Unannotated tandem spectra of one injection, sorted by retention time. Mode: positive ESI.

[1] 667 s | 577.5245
Ion m/z | height
577.516 | 1000
575.516 | 44
574.520 | 22
575.397 | 16
575.484 | 12
574.402 | 10
482.556 | 9
575.171 | 9
541.521 | 8
241.186 | 8
319.338 | 8
354.852 | 8
492.547 | 8
493.406 | 8

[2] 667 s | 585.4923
Ion m/z | height
158.962 | 1000
215.064 | 927
281.116 | 927
226.942 | 909
485.428 | 909
209.197 | 891
378.891 | 873
583.618 | 836
135.120 | 782
583.362 | 764
583.498 | 745
385.284 | 727
583.435 | 673
140.954 | 654

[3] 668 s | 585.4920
Ion m/z | height
582.396 | 1000
247.204 | 848
583.622 | 830
226.953 | 779
582.535 | 779
447.897 | 762
583.583 | 762
262.249 | 729
346.274 | 729
449.406 | 729
223.910 | 712
535.304 | 712
517.383 | 678
583.369 | 678

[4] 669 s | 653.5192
Ion m/z | height
653.510 | 1000
650.522 | 182
585.488 | 133
651.536 | 120
438.524 | 111
585.551 | 111
296.361 | 107
396.356 | 98
400.257 | 97
586.488 | 87
195.154 | 86
474.384 | 84
520.579 | 84
243.941 | 82

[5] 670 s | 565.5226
Ion m/z | height
565.516 | 1000
226.952 | 341
362.927 | 261
563.499 | 259
430.916 | 184
158.964 | 171
562.599 | 73
294.935 | 71
562.370 | 71
262.254 | 69
563.351 | 63
546.518 | 51
280.261 | 51
431.912 | 49

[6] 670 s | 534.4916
Ion m/z | height
534.485 | 1000
532.475 | 134
531.418 | 98
532.395 | 98
514.495 | 96
158.962 | 94
441.325 | 92
284.340 | 90
531.453 | 90
172.114 | 86
274.799 | 86
313.275 | 86
362.929 | 80
520.594 | 80

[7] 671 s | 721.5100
Ion m/z | height
419.282 | 1000
718.815 | 566
468.327 | 529
717.512 | 521
719.619 | 487
719.821 | 462
466.265 | 454
585.489 | 317
498.906 | 300
719.498 | 300
465.256 | 296
685.428 | 279
226.949 | 267
718.604 | 267

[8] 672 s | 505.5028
Ion m/z | height
503.408 | 1000
490.453 | 594
441.298 | 505
371.177 | 495
505.498 | 455
301.008 | 436
503.319 | 426
447.290 | 396
503.368 | 396
369.005 | 386
270.313 | 366
502.373 | 366
388.850 | 346
502.465 | 327

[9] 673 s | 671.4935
Ion m/z | height
671.485 | 1000
418.262 | 107
417.261 | 104
226.954 | 92
667.462 | 90
669.458 | 87
669.507 | 84
152.136 | 71
419.301 | 66
668.452 | 66
669.574 | 62
269.962 | 58
158.960 | 56
164.919 | 49

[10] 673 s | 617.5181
Ion m/z | height
617.509 | 1000
615.494 | 809
614.508 | 200
551.498 | 118
539.485 | 82
569.785 | 80
615.357 | 79
456.310 | 74
184.889 | 71
282.165 | 71
362.925 | 70
448.393 | 70
475.361 | 70
391.254 | 69

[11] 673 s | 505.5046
Ion m/z | height
503.384 | 1000
164.980 | 840
503.829 | 797
211.993 | 681
150.137 | 652
279.797 | 652
301.181 | 652
375.669 | 652
302.173 | 638
484.999 | 609
469.749 | 580
276.160 | 565
299.133 | 565
502.340 | 565

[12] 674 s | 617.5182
Ion m/z | height
617.510 | 1000
615.496 | 362
614.511 | 142
615.436 | 45
519.253 | 41
109.105 | 40
615.358 | 40
551.500 | 37
313.198 | 36
311.924 | 35
587.354 | 35
552.516 | 34
585.359 | 32
226.955 | 32

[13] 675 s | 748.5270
Ion m/z | height
748.517 | 1000
744.481 | 461
494.564 | 276
745.491 | 241
495.569 | 236
442.259 | 222
746.830 | 168
226.955 | 157
488.242 | 140
445.295 | 123
735.679 | 105
744.630 | 103
187.035 | 100
371.303 | 98

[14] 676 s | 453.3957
Ion m/z | height
453.391 | 1000
144.982 | 29
324.333 | 26
235.126 | 25
405.213 | 24
277.182 | 24
254.279 | 23
240.262 | 22
374.350 | 22
436.479 | 21
317.896 | 20
184.888 | 20
450.339 | 19
251.178 | 19

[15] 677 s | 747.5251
Ion m/z | height
747.515 | 1000
744.487 | 261
743.484 | 172
445.294 | 55
465.258 | 51
745.546 | 51
441.256 | 47
745.486 | 46
488.244 | 43
494.566 | 40
495.565 | 39
487.243 | 36
745.584 | 33
446.296 | 30

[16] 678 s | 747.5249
Ion m/z | height
747.516 | 1000
744.484 | 101
745.559 | 55
743.482 | 51
445.292 | 46
745.496 | 45
465.263 | 38
163.035 | 37
494.572 | 34
441.268 | 26
744.629 | 24
495.568 | 24
744.569 | 24
744.825 | 24

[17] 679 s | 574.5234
Ion m/z | height
574.516 | 1000
572.568 | 57
572.495 | 48
572.365 | 34
395.180 | 31
495.589 | 31
359.373 | 30
465.823 | 30
340.370 | 29
564.236 | 29
483.186 | 28
568.475 | 28
571.369 | 28
290.942 | 27

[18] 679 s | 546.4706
Ion m/z | height
546.464 | 1000
544.460 | 208
544.511 | 111
537.444 | 100
151.146 | 89
456.825 | 89
394.998 | 87
226.952 | 85
543.408 | 83
526.509 | 82
136.119 | 76
464.980 | 76
528.507 | 76
494.411 | 74

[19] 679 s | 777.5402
Ion m/z | height
775.678 | 1000
773.649 | 674
226.951 | 545
774.671 | 491
775.583 | 344
775.541 | 272
365.215 | 259
242.917 | 232
312.849 | 223
218.117 | 210
707.537 | 210
252.151 | 201
167.047 | 192
245.049 | 188

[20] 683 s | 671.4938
Ion m/z | height
671.486 | 1000
163.037 | 22
668.493 | 20
668.538 | 20
391.244 | 17
669.570 | 16
443.278 | 16
226.952 | 14
362.925 | 13
444.274 | 13
667.545 | 11
669.963 | 10
667.771 | 10
292.274 | 9

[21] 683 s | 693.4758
Ion m/z | height
691.467 | 1000
465.261 | 957
466.262 | 861
413.224 | 612
690.563 | 557
226.954 | 545
158.965 | 497
325.203 | 400
184.175 | 358
438.508 | 358
689.514 | 352
131.011 | 339
278.208 | 333
393.233 | 333

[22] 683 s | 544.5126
Ion m/z | height
544.506 | 1000
541.486 | 162
541.549 | 145
523.527 | 129
524.532 | 110
542.477 | 105
193.025 | 96
417.233 | 94
303.136 | 92
505.353 | 86
184.216 | 85
255.232 | 85
335.183 | 83
240.269 | 77

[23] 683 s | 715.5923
Ion m/z | height
715.588 | 1000
713.597 | 204
713.517 | 170
577.500 | 141
711.561 | 127
575.534 | 126
712.562 | 117
633.491 | 115
712.614 | 114
531.458 | 109
446.889 | 93
397.306 | 90
158.961 | 85
430.904 | 85

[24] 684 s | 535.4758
Ion m/z | height
535.468 | 1000
533.443 | 102
533.828 | 81
533.363 | 57
264.267 | 55
533.399 | 55
278.277 | 53
284.329 | 53
137.114 | 51
435.411 | 46
532.539 | 44
262.256 | 43
497.353 | 41
250.248 | 40

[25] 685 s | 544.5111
Ion m/z | height
523.526 | 1000
501.432 | 970
541.537 | 869
167.183 | 636
185.891 | 586
542.484 | 545
305.141 | 485
498.468 | 475
257.268 | 454
134.039 | 424
284.302 | 424
286.300 | 424
406.958 | 424
266.290 | 414

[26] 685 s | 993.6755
Ion m/z | height
993.663 | 1000
717.456 | 184
226.948 | 149
577.532 | 133
718.463 | 118
148.112 | 106
717.262 | 106
991.741 | 104
990.523 | 95
990.721 | 89
255.305 | 87
989.654 | 87
600.425 | 86
991.994 | 86

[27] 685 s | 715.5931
Ion m/z | height
713.579 | 1000
712.543 | 524
174.017 | 343
696.635 | 343
711.545 | 337
187.030 | 331
267.213 | 313
219.058 | 307
713.521 | 301
268.125 | 295
315.201 | 295
712.455 | 295
235.141 | 289
588.497 | 289

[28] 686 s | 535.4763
Ion m/z | height
532.462 | 1000
533.347 | 740
264.276 | 481
283.284 | 435
533.824 | 412
468.334 | 405
251.206 | 382
284.332 | 366
430.899 | 366
276.272 | 351
184.126 | 336
202.088 | 336
200.256 | 321
497.011 | 313

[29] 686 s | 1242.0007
Ion m/z | height
226.950 | 1000
498.894 | 744
524.911 | 683
689.439 | 671
927.672 | 622
315.038 | 610
356.905 | 610
362.931 | 586
695.481 | 573
559.281 | 549
1216.319 | 549
610.710 | 525
693.461 | 525
634.865 | 512

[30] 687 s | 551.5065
Ion m/z | height
534.523 | 1000
268.297 | 695
549.486 | 487
549.405 | 432
264.268 | 394
535.531 | 356
536.547 | 313
548.354 | 292
518.153 | 275
254.283 | 259
261.020 | 250
516.522 | 250
242.920 | 246
250.255 | 241

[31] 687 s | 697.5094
Ion m/z | height
697.502 | 1000
226.950 | 225
695.550 | 186
444.285 | 167
441.321 | 137
443.282 | 129
694.548 | 122
695.489 | 122
527.407 | 106
693.580 | 99
693.475 | 96
430.912 | 88
439.258 | 85
148.117 | 79

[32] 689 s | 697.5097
Ion m/z | height
697.500 | 1000
695.493 | 79
695.566 | 45
158.961 | 42
362.926 | 41
226.948 | 34
694.514 | 34
430.910 | 30
312.299 | 29
418.265 | 25
417.263 | 23
694.471 | 22
562.510 | 22
564.354 | 21

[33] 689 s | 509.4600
Ion m/z | height
509.454 | 1000
506.550 | 48
507.442 | 47
448.377 | 46
150.137 | 42
454.488 | 41
163.152 | 37
506.430 | 36
122.096 | 35
471.791 | 35
265.252 | 34
453.786 | 34
494.552 | 34
345.848 | 33

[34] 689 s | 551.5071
Ion m/z | height
551.499 | 1000
534.511 | 138
492.554 | 120
177.922 | 99
548.484 | 75
299.322 | 74
254.285 | 72
298.348 | 68
548.846 | 68
340.352 | 65
216.913 | 63
507.301 | 63
535.528 | 63
539.226 | 63

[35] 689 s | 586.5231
Ion m/z | height
586.517 | 1000
584.466 | 86
584.862 | 80
299.164 | 77
583.906 | 77
474.254 | 76
584.499 | 70
335.267 | 69
582.387 | 69
259.209 | 65
379.909 | 63
420.859 | 63
579.930 | 63
542.448 | 60

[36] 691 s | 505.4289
Ion m/z | height
503.446 | 1000
505.428 | 983
224.208 | 564
503.311 | 521
496.768 | 504
487.485 | 427
430.942 | 419
285.340 | 410
503.359 | 402
256.295 | 376
184.893 | 359
168.997 | 350
242.284 | 342
502.343 | 342

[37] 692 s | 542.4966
Ion m/z | height
542.489 | 1000
523.521 | 71
522.523 | 68
501.405 | 59
540.524 | 51
448.879 | 45
511.343 | 43
442.298 | 42
267.282 | 37
540.841 | 36
539.593 | 35
540.469 | 35
268.941 | 34
274.274 | 34

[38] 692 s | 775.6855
Ion m/z | height
775.676 | 1000
773.662 | 680
773.512 | 124
494.565 | 119
561.520 | 103
562.521 | 90
263.125 | 77
563.496 | 77
227.954 | 64
498.308 | 64
693.477 | 62
707.461 | 61
589.517 | 60
237.141 | 56

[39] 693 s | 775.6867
Ion m/z | height
775.678 | 1000
773.661 | 411
772.645 | 71
773.526 | 70
589.510 | 63
607.524 | 46
226.950 | 43
494.572 | 38
773.557 | 36
605.513 | 34
561.519 | 33
158.962 | 32
562.521 | 25
318.002 | 23

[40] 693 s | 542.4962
Ion m/z | height
542.489 | 1000
522.522 | 132
540.533 | 112
269.127 | 72
446.718 | 65
264.271 | 64
266.279 | 64
524.524 | 64
122.098 | 62
341.973 | 62
285.236 | 58
341.182 | 57
480.564 | 57
522.579 | 57

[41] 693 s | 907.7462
Ion m/z | height
907.735 | 1000
226.949 | 153
905.582 | 105
634.876 | 86
775.661 | 75
566.896 | 72
575.258 | 67
905.668 | 66
904.568 | 63
294.945 | 54
303.087 | 54
494.561 | 53
770.859 | 51
773.667 | 48

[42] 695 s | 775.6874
Ion m/z | height
775.678 | 1000
773.661 | 129
589.513 | 36
561.513 | 24
607.527 | 16
773.535 | 16
590.519 | 15
771.646 | 13
772.565 | 12
757.663 | 11
562.524 | 11
494.573 | 11
210.152 | 10
495.567 | 10

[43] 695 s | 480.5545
Ion m/z | height
480.549 | 1000
439.146 | 141
441.150 | 83
441.371 | 82
441.299 | 73
242.275 | 66
256.256 | 66
224.137 | 65
230.250 | 62
273.955 | 62
306.973 | 62
266.255 | 59
476.247 | 59
440.143 | 55

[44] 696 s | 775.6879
Ion m/z | height
775.678 | 1000
773.664 | 93
589.516 | 28
494.567 | 16
757.676 | 13
772.629 | 13
607.527 | 12
773.525 | 10
772.544 | 10
590.521 | 9
771.635 | 9
209.147 | 8
263.130 | 7
606.509 | 7

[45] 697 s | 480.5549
Ion m/z | height
480.549 | 1000
314.103 | 70
286.899 | 57
163.139 | 55
477.085 | 54
226.953 | 51
307.193 | 51
441.126 | 51
285.290 | 50
341.296 | 47
463.322 | 47
163.114 | 46
192.948 | 46
436.434 | 46

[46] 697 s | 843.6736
Ion m/z | height
775.674 | 1000
776.676 | 487
841.553 | 258
568.298 | 237
841.687 | 229
567.292 | 214
840.552 | 181
777.678 | 175
839.538 | 173
841.597 | 171
843.664 | 169
570.271 | 165
569.276 | 140
641.470 | 136

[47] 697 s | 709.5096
Ion m/z | height
709.500 | 1000
163.039 | 71
707.512 | 70
226.951 | 57
407.232 | 54
705.523 | 47
707.562 | 47
467.281 | 46
706.593 | 40
334.950 | 40
494.565 | 38
706.509 | 38
692.126 | 35
235.108 | 35

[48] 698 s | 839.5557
Ion m/z | height
567.292 | 1000
775.679 | 506
837.556 | 379
776.679 | 360
226.951 | 352
568.299 | 261
566.285 | 251
263.121 | 223
793.554 | 184
702.857 | 148
362.933 | 143
773.664 | 113
569.297 | 109
566.890 | 107

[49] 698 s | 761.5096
Ion m/z | height
759.583 | 1000
759.628 | 849
226.955 | 705
565.289 | 547
480.554 | 532
758.572 | 504
757.540 | 424
497.695 | 410
758.494 | 396
147.003 | 381
251.131 | 381
622.423 | 367
758.531 | 360
390.265 | 352

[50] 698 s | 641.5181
Ion m/z | height
641.511 | 1000
574.506 | 228
577.505 | 179
639.488 | 179
639.549 | 142
226.952 | 140
575.507 | 132
638.526 | 120
335.252 | 98
494.552 | 91
500.377 | 91
371.153 | 87
233.080 | 85
310.007 | 85

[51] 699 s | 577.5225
Ion m/z | height
577.516 | 1000
574.514 | 126
575.522 | 62
226.953 | 37
326.298 | 23
575.412 | 20
298.266 | 17
574.393 | 16
242.136 | 14
276.951 | 13
366.334 | 12
442.295 | 12
327.247 | 12
270.277 | 12

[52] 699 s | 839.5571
Ion m/z | height
839.546 | 1000
567.295 | 795
226.951 | 637
568.295 | 466
566.287 | 462
837.556 | 374
776.678 | 255
775.675 | 218
430.913 | 175
569.300 | 168
793.565 | 168
837.644 | 150
702.866 | 134
820.570 | 115

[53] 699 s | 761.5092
Ion m/z | height
761.498 | 1000
758.614 | 102
759.641 | 99
489.251 | 76
757.588 | 71
130.053 | 65
480.551 | 65
609.457 | 65
759.568 | 64
437.224 | 51
694.830 | 50
91.053 | 49
329.245 | 49
285.179 | 47

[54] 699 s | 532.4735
Ion m/z | height
532.467 | 1000
226.950 | 279
362.928 | 113
307.235 | 84
529.371 | 84
530.533 | 80
399.369 | 77
335.245 | 68
227.956 | 67
352.365 | 62
461.216 | 61
398.181 | 60
284.328 | 58
466.463 | 58

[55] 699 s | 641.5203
Ion m/z | height
641.511 | 1000
639.494 | 271
233.074 | 220
574.516 | 163
639.405 | 130
575.520 | 127
210.105 | 101
427.215 | 94
176.976 | 90
283.266 | 90
284.826 | 86
639.878 | 86
531.425 | 84
407.195 | 83

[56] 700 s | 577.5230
Ion m/z | height
577.516 | 1000
574.516 | 164
575.518 | 113
298.274 | 21
562.521 | 20
560.546 | 18
575.392 | 18
226.954 | 18
284.296 | 16
574.391 | 15
575.461 | 15
254.282 | 15
324.297 | 14
227.954 | 14

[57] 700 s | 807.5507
Ion m/z | height
807.539 | 1000
789.522 | 57
805.609 | 53
804.664 | 51
803.655 | 41
362.913 | 33
803.579 | 31
805.520 | 31
780.551 | 30
221.157 | 30
737.866 | 29
141.091 | 29
517.889 | 28
673.578 | 28

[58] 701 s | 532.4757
Ion m/z | height
532.468 | 1000
530.527 | 85
226.951 | 84
158.969 | 79
294.954 | 58
285.309 | 55
276.262 | 51
530.260 | 50
326.879 | 49
515.324 | 48
298.915 | 45
305.179 | 44
530.467 | 44
123.083 | 43

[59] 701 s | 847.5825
Ion m/z | height
847.572 | 1000
569.270 | 989
775.687 | 260
568.264 | 210
845.629 | 200
843.671 | 180
226.954 | 167
430.918 | 156
470.115 | 139
570.274 | 137
553.366 | 135
496.246 | 132
776.677 | 130
844.602 | 130

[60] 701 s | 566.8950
Ion m/z | height
226.953 | 1000
362.925 | 868
158.964 | 450
430.913 | 409
294.939 | 314
563.498 | 310
563.454 | 264
431.907 | 260
159.967 | 207
302.165 | 207
158.002 | 203
564.480 | 198
352.378 | 194
564.598 | 190

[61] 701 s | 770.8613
Ion m/z | height
498.898 | 1000
226.951 | 988
430.906 | 774
158.963 | 524
589.521 | 512
767.568 | 440
768.626 | 440
735.489 | 357
768.561 | 357
228.959 | 327
573.396 | 327
566.886 | 310
265.106 | 303
750.713 | 303

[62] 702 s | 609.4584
Ion m/z | height
609.453 | 1000
606.534 | 201
341.207 | 177
607.526 | 139
607.486 | 131
543.458 | 108
472.904 | 105
607.545 | 103
481.463 | 101
398.296 | 100
576.389 | 89
589.565 | 88
283.326 | 86
268.836 | 82

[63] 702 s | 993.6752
Ion m/z | height
993.665 | 1000
226.951 | 272
757.519 | 185
174.143 | 156
491.366 | 112
989.687 | 107
989.839 | 105
737.417 | 104
840.345 | 98
787.488 | 95
758.528 | 93
861.536 | 93
405.230 | 90
318.162 | 88

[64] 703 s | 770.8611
Ion m/z | height
226.952 | 1000
768.556 | 420
430.915 | 406
498.900 | 364
566.893 | 332
767.592 | 322
742.486 | 237
634.873 | 230
191.149 | 226
768.601 | 198
442.069 | 194
766.586 | 194
589.534 | 187
159.967 | 177

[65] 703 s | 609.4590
Ion m/z | height
609.452 | 1000
341.211 | 128
606.545 | 52
607.533 | 49
606.881 | 35
268.296 | 26
576.379 | 26
291.229 | 20
382.237 | 18
607.643 | 18
603.531 | 18
404.912 | 16
345.038 | 16
533.496 | 15

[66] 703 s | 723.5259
Ion m/z | height
723.518 | 1000
721.494 | 471
443.283 | 174
686.446 | 133
719.825 | 124
467.310 | 114
493.552 | 113
685.435 | 109
158.969 | 107
720.501 | 107
493.287 | 94
301.174 | 92
719.493 | 88
264.264 | 83

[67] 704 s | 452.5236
Ion m/z | height
452.518 | 1000
154.124 | 92
158.967 | 84
362.826 | 69
258.278 | 68
450.444 | 68
331.209 | 65
215.029 | 63
406.240 | 63
450.183 | 58
226.952 | 56
419.251 | 56

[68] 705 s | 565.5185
Ion m/z | height
226.951 | 1000
362.926 | 858
430.911 | 572
562.516 | 492
563.517 | 270
158.961 | 245
294.938 | 222
546.518 | 201
550.531 | 157
563.451 | 141
262.249 | 124
520.585 | 124
431.918 | 109
330.348 | 96

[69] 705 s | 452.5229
Ion m/z | height
452.517 | 1000
190.984 | 72
368.199 | 70
151.144 | 65
409.102 | 64
225.142 | 62
449.466 | 59

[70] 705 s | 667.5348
Ion m/z | height
667.528 | 1000
665.527 | 167
158.965 | 147
226.954 | 127
362.924 | 122
430.919 | 97
597.484 | 97
294.934 | 94
498.915 | 90
604.551 | 90
511.565 | 88
532.466 | 85
290.888 | 80
443.343 | 78

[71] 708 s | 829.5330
Ion m/z | height
812.512 | 1000
570.255 | 785
811.517 | 774
827.684 | 691
826.668 | 642
825.669 | 627
494.560 | 613
827.585 | 520
226.949 | 500
825.707 | 500
689.390 | 353
827.760 | 343
472.220 | 324
826.572 | 284

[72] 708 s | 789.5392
Ion m/z | height
789.534 | 1000
158.961 | 214
787.628 | 214
787.508 | 191
786.654 | 162
786.610 | 146
787.556 | 131
720.472 | 127
787.686 | 109
226.962 | 105
611.435 | 101
742.389 | 101
175.101 | 97
497.354 | 97

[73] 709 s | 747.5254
Ion m/z | height
747.518 | 1000
745.559 | 129
495.567 | 70
494.564 | 64
226.951 | 61
362.928 | 60
420.283 | 55
745.620 | 52
745.502 | 51
492.277 | 51
744.533 | 45
743.637 | 42
491.281 | 40
158.968 | 39

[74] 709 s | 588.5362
Ion m/z | height
588.531 | 1000
586.526 | 631
226.949 | 409
348.289 | 333
250.926 | 273
200.961 | 258
136.126 | 252
580.756 | 252
125.126 | 237
247.918 | 227
281.254 | 227
481.469 | 227
291.221 | 217
291.285 | 217

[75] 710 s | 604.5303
Ion m/z | height
602.521 | 1000
604.527 | 911
601.573 | 382
158.962 | 281
200.956 | 270
324.216 | 258
413.409 | 253
430.906 | 247
264.262 | 242
312.318 | 242
189.089 | 236
294.316 | 236
372.190 | 236
601.505 | 230

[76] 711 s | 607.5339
Ion m/z | height
607.528 | 1000
604.527 | 205
605.513 | 114
605.479 | 84
282.313 | 81
341.213 | 75
569.386 | 75
541.422 | 68
605.418 | 64
332.202 | 58
544.555 | 53
590.537 | 53
294.941 | 52
509.568 | 51

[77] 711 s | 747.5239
Ion m/z | height
747.516 | 1000
745.579 | 245
745.504 | 202
491.280 | 151
363.327 | 142
419.275 | 142
446.290 | 138
743.612 | 133
744.495 | 133
745.641 | 131
716.220 | 126
743.547 | 126
744.825 | 126
524.853 | 124

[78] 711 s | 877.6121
Ion m/z | height
877.605 | 1000
874.678 | 259
873.658 | 136
574.299 | 102
550.437 | 93
875.674 | 93
226.949 | 90
656.545 | 88
875.595 | 88
450.369 | 85
864.484 | 85
541.424 | 82
575.286 | 82
517.375 | 77

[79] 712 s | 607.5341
Ion m/z | height
607.527 | 1000
605.516 | 46
604.519 | 42
605.488 | 28
336.922 | 21
226.951 | 19
341.214 | 17
604.412 | 17
282.315 | 16
551.436 | 14
570.512 | 14
100.112 | 14
148.952 | 14
569.384 | 13

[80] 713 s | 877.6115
Ion m/z | height
877.598 | 1000
621.360 | 115
835.580 | 114
874.610 | 100
607.519 | 97
875.691 | 97
874.663 | 90
873.654 | 87
473.107 | 85
834.553 | 83
192.061 | 81
596.258 | 81
704.285 | 81
335.172 | 80

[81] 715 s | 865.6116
Ion m/z | height
735.536 | 1000
863.626 | 575
736.537 | 533
226.950 | 491
593.281 | 453
861.615 | 355
430.919 | 346
806.663 | 323
610.355 | 294
837.879 | 266
153.132 | 257
243.954 | 257
862.626 | 257
494.584 | 248

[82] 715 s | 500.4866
Ion m/z | height
226.950 | 1000
497.451 | 522
362.928 | 263
498.452 | 206
497.581 | 146
158.964 | 119
483.463 | 108
430.905 | 101
375.347 | 96
240.235 | 93
227.955 | 87
219.225 | 86
177.829 | 84
149.135 | 81

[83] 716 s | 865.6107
Ion m/z | height
865.598 | 1000
735.544 | 136
609.357 | 89
226.957 | 81
862.633 | 71
861.641 | 65
736.543 | 57
390.263 | 53
239.235 | 47
861.590 | 37
862.699 | 37
481.315 | 36
610.362 | 36
737.532 | 36

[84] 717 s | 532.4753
Ion m/z | height
530.524 | 1000
532.469 | 668
226.951 | 232
158.964 | 124
514.404 | 108
453.780 | 93
392.199 | 75
284.299 | 67
264.258 | 59
529.369 | 56
513.493 | 55
362.925 | 53
275.948 | 50
309.318 | 49

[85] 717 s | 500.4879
Ion m/z | height
226.951 | 1000
497.451 | 835
498.454 | 440
158.965 | 251
227.956 | 182
135.115 | 159
362.926 | 124
114.099 | 110
203.071 | 103
294.940 | 99
227.204 | 96
359.332 | 96
191.182 | 94
196.173 | 94

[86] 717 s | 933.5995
Ion m/z | height
865.597 | 1000
866.601 | 319
931.681 | 151
655.306 | 139
869.693 | 110
654.130 | 108
443.347 | 106
158.959 | 104
305.218 | 104
624.212 | 104
97.098 | 102
483.260 | 102
929.731 | 102
241.065 | 100

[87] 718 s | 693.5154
Ion m/z | height
693.514 | 1000
691.519 | 831
419.275 | 757
690.781 | 537
438.337 | 531
691.785 | 497
690.545 | 424
691.608 | 407
441.259 | 384
362.931 | 362
691.454 | 350
688.968 | 328
559.980 | 322
494.562 | 305

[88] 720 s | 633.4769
Ion m/z | height
226.951 | 1000
430.909 | 614
158.963 | 517
362.928 | 514
498.901 | 422
631.542 | 272
630.534 | 196
165.167 | 174
598.332 | 168
539.564 | 156
599.871 | 150
140.140 | 144
566.880 | 144
90.984 | 138

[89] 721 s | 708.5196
Ion m/z | height
495.266 | 1000
708.513 | 987
663.446 | 693
551.321 | 550
496.267 | 320
664.454 | 303
607.393 | 290
439.200 | 284
705.468 | 183
665.462 | 181
574.532 | 160
641.444 | 147
552.335 | 141
497.265 | 136

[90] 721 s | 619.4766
Ion m/z | height
617.501 | 1000
211.098 | 467
212.089 | 467
617.427 | 300
451.172 | 274
340.396 | 244
170.044 | 223
340.355 | 218
550.490 | 213
565.484 | 213
535.530 | 203
552.506 | 203
616.503 | 203
616.449 | 198

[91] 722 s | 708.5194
Ion m/z | height
708.511 | 1000
495.267 | 906
663.453 | 825
552.332 | 407
551.327 | 368
439.203 | 326
664.463 | 285
607.390 | 219
496.273 | 188
497.267 | 181
608.390 | 168
665.468 | 125
383.144 | 118
641.454 | 113

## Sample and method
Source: Cyanobacteria
MS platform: maXis
Preparation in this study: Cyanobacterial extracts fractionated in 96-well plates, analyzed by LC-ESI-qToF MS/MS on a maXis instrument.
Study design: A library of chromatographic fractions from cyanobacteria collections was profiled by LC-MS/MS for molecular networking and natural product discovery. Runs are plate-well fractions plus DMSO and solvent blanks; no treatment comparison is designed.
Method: LC-ESI-qToF MS/MS, maXis
Title: Cyanobacteria
Repository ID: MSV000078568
